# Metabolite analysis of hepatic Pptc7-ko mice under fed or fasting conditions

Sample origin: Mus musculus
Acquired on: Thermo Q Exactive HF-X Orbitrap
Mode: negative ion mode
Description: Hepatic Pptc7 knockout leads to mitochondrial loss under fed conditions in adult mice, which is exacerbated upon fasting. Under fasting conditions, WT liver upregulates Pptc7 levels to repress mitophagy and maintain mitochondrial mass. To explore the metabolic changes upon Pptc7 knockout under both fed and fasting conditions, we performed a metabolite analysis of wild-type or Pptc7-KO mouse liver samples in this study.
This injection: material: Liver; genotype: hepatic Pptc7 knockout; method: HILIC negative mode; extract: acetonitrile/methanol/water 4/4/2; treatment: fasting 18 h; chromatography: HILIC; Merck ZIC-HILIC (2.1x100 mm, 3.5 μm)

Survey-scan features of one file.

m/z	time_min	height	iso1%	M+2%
156.0004	17.61	9.8e6	-	-
155.0008	18.40	1.9e8	-	-
94.9795	19.16	2.9e7	-	-
156.9975	19.66	7.2e6	-	-
112.9845	21.98	6.4e6	3	-
154.9465	22.12	1.4e7	-	-
232.9784	22.13	8.3e6	-	-
274.8798	22.15	6.5e6	-	-
172.9571	22.16	6.5e7	-	-
293.9449	22.16	9.0e6	11	6
173.9567	22.16	6.2e6	15	5
232.9243	22.17	3.5e8	-	-
292.9455	22.17	5.8e7	-	-
233.9237	22.17	5.3e7	-	-
293.8908	22.17	4.0e7	-	-
234.9212	22.17	3.6e7	-	-
310.9018	22.18	2.2e8	-	-
292.8914	22.18	1.9e8	-	-
370.8684	22.18	7.2e7	26	18
311.9013	22.18	4.6e7	-	-
312.8984	22.18	3.1e7	-	-
294.8878	22.18	2.7e7	-	-
434.8609	22.18	1.7e7	26	20
430.8351	22.18	1.3e7	33	23
352.8575	22.18	8.4e6	-	-
255.2326	22.23	3.4e7	-	-
82.9531	22.32	1.2e7	-	-
283.2640	22.33	2.0e7	-	-
112.9845	22.33	7.8e6	-	-
256.2360	22.33	6.2e6	-	-
143.9905	22.87	8.3e6	-	-
146.9650	22.96	7.1e7	-	-
314.9275	22.97	1.2e7	-	-
374.8941	22.97	8.1e6	-	-
